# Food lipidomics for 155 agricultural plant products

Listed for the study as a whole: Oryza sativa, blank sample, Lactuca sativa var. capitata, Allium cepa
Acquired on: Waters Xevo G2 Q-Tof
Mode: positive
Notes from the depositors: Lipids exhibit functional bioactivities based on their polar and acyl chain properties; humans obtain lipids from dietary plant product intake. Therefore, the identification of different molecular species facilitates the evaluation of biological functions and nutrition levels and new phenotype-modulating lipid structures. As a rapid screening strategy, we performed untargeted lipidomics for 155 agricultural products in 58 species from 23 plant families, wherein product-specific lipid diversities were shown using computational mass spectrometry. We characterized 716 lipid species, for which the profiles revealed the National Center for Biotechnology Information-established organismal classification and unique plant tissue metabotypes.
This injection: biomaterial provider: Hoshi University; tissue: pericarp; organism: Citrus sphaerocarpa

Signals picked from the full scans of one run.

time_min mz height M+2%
9.04 797.5137 1.2e3 -
9.04 271.2415 9.3e2 -
9.04 259.2432 8.3e2 -
9.04 123.1148 5.7e2 -
9.04 206.1889 5.2e2 -
9.04 111.0944 5.0e2 -
9.04 907.8441 4.7e2 -
9.04 784.5739 4.0e2 -
9.04 175.1475 3.8e2 -
9.04 229.1986 3.6e2 -
9.04 792.7526 3.2e2 -
9.06 864.7939 1.3e3 -
9.06 790.7456 9.2e2 -
9.06 339.2960 7.5e2 -
9.06 818.7725 7.0e2 -
9.06 860.7866 3.6e2 -
9.08 747.6780 9.6e2 -
9.10 714.6670 7.8e2 -
9.10 715.6818 7.8e2 -
9.12 149.0213 9.1e2 -
9.15 190.9569 6.0e2 -
9.15 865.7915 3.6e2 -
9.15 129.1034 3.4e2 -
9.17 1369.2431 1.4e3 82
9.17 1344.2308 7.9e2 -
9.17 891.8160 6.1e2 -
9.17 1373.2971 5.4e2 -
9.17 1005.8514 5.2e2 -
9.17 930.8429 4.7e2 -
9.17 171.1499 4.4e2 -
9.17 1381.2400 4.1e2 -
9.19 1383.2625 1.3e3 -
9.19 190.9605 5.5e2 -
9.19 686.6842 5.0e2 -
9.21 1385.2852 1.0e3 -
9.21 147.9305 8.0e2 -
9.21 734.6657 7.2e2 -
9.21 1383.2895 5.6e2 -
9.21 311.2720 4.2e2 -
9.23 205.1943 1.2e3 -
9.23 812.5274 5.9e2 -
9.23 1034.8926 5.3e2 -
9.25 852.7944 1.2e3 -
9.25 177.1632 1.0e3 -
9.25 163.1492 9.1e2 -
9.25 339.3018 7.0e2 -
9.25 123.1159 5.8e2 -
9.25 109.1008 5.4e2 -
9.25 298.2695 4.8e2 -
9.25 243.2082 3.6e2 -
9.27 1428.2721 9.6e2 -
9.27 852.7785 9.3e2 -
9.27 811.5276 7.1e2 -
9.27 749.7119 6.5e2 -
9.27 690.5133 4.4e2 -
9.27 367.3357 4.3e2 -
9.27 727.6330 3.5e2 -
9.28 219.2111 1.3e3 -
9.28 546.5112 1.3e3 -
9.28 811.5547 7.5e2 -
9.28 1430.2808 7.2e2 -
9.28 726.6163 7.0e2 -
9.28 761.7075 5.8e2 -
9.28 149.1326 5.7e2 -
9.28 232.2146 3.1e2 -
9.30 853.8096 5.0e2 -
9.30 810.5458 3.8e2 -
9.32 149.1292 6.9e2 -
9.32 245.2277 6.7e2 -
9.35 697.6662 1.3e3 -
9.35 1376.2602 6.3e2 -
9.35 395.3709 4.8e2 -
9.35 906.8476 4.1e2 -
9.35 427.3806 3.6e2 -
9.35 916.8472 3.1e2 -
9.37 1397.3073 1.2e3 -
9.37 697.6468 9.3e2 -
9.37 170.1277 8.1e2 -
9.37 785.5167 4.5e2 -
9.37 714.5138 3.3e2 -
9.38 925.8359 1.0e3 -
9.38 1021.9633 5.5e2 -
9.40 735.6731 1.2e3 -
9.40 1374.2893 1.1e3 -
9.40 188.9556 6.8e2 -
9.40 950.8479 5.5e2 -
9.40 783.5219 5.0e2 -
9.40 139.1227 3.5e2 -
9.40 279.1595 3.3e2 -
9.40 715.5767 3.1e2 -
9.41 965.8681 9.3e2 -
9.41 699.5991 8.0e2 -
9.41 1359.2779 5.6e2 -
9.41 933.8001 4.5e2 -
9.43 149.0207 6.8e2 -
9.43 171.1462 6.2e2 -
9.43 818.7631 4.6e2 -
9.43 933.8300 3.6e2 -
9.43 952.8532 3.5e2 -
9.43 301.2162 3.5e2 -
9.44 149.9284 5.5e2 -
9.44 183.1495 4.0e2 -
9.44 750.6853 3.6e2 -
9.46 930.8468 8.9e2 -
9.47 411.3986 4.7e2 -
9.47 1006.8877 3.2e2 -
9.47 735.6469 6.2e2 -
9.47 721.6611 5.7e2 -
9.47 1373.2944 4.9e2 -
9.47 786.5153 4.2e2 -
9.48 169.1308 1.0e3 -
9.48 190.9574 5.6e2 -
9.48 427.3705 3.9e2 -
9.48 155.1175 3.6e2 -
9.48 170.1314 6.7e2 -
9.48 930.8321 6.4e2 -
9.48 546.4947 6.2e2 -
9.48 1020.9593 5.6e2 -
9.49 1385.2966 3.5e2 -
9.49 424.4050 3.6e2 -
9.49 1361.2724 3.4e2 -
9.50 832.7723 5.9e2 -
9.50 980.8576 5.6e2 -
9.50 235.1715 4.0e2 -
9.51 708.6535 1.3e3 -
9.51 427.3812 5.5e2 -
9.51 407.3577 4.5e2 -
9.51 892.8272 4.3e2 -
9.51 866.8053 3.9e2 -
9.51 688.4856 3.4e2 -
9.51 931.8410 3.8e2 -
9.51 327.3030 3.8e2 -
9.51 824.7574 3.3e2 -
9.52 163.1321 4.4e2 -
9.52 749.6837 3.4e2 -
9.52 1021.9939 3.3e2 -
9.52 128.1088 4.7e2 -
9.52 170.1346 4.4e2 -
9.52 395.3661 4.2e2 -
9.52 888.8115 4.2e2 -
9.52 838.7490 3.8e2 -
9.52 860.8091 1.5e3 -
9.52 170.1301 9.1e2 -
9.52 301.2106 6.0e2 -
9.52 750.7005 4.6e2 -
9.52 1061.9917 3.1e2 -
9.53 188.9578 6.6e2 -
9.53 909.6496 6.1e2 -
9.53 562.5354 5.5e2 -
9.53 981.8631 3.2e2 -
9.53 149.0235 9.9e2 -
9.53 907.6530 7.3e2 -
9.53 285.2559 4.9e2 -
9.53 423.4105 4.6e2 -
9.53 824.7332 4.2e2 -
9.53 862.7915 3.8e2 -
9.54 690.5062 6.2e2 -
9.54 720.6653 4.7e2 -
9.54 158.1536 4.5e2 -
9.54 398.3846 3.9e2 -
9.54 706.6410 3.3e2 -
9.54 299.2690 3.1e2 -
9.55 410.3851 1.4e3 -
9.55 170.1230 6.4e2 -
9.55 327.3021 5.9e2 -
9.55 207.1628 3.2e2 -
9.55 969.8754 9.0e2 -
9.55 968.8683 8.9e2 -
9.55 169.1340 8.1e2 -
9.55 714.5132 4.0e2 -
9.55 125.1021 3.5e2 -
9.55 279.1553 3.1e2 -
9.56 169.1279 6.1e2 -
9.56 411.3926 7.8e2 -
9.56 299.2745 5.5e2 -
9.56 695.6314 4.4e2 -
9.56 910.6493 3.7e2 -
9.56 191.1780 3.6e2 -
9.56 824.7519 5.9e2 -
9.56 203.1812 4.2e2 -
9.56 931.8495 3.1e2 -
9.57 151.1244 5.2e2 -
9.57 909.6415 1.1e3 -
9.57 852.7906 3.8e2 -
9.57 423.3893 3.6e2 -
9.58 190.9622 5.3e2 -
9.58 139.1199 4.5e2 -
9.58 880.8145 4.0e2 -
9.58 931.8628 3.7e2 -
9.58 690.5246 3.4e2 -
9.59 169.1422 4.9e2 -
9.59 155.1164 4.0e2 -
9.59 723.6859 3.2e2 -
9.59 1374.2774 3.3e2 -
9.59 714.4933 3.2e2 -
9.59 930.8499 6.7e2 -
9.59 694.6424 6.1e2 -
9.59 167.0326 5.3e2 -
9.59 151.1216 5.1e2 -
9.59 171.1356 3.4e2 -
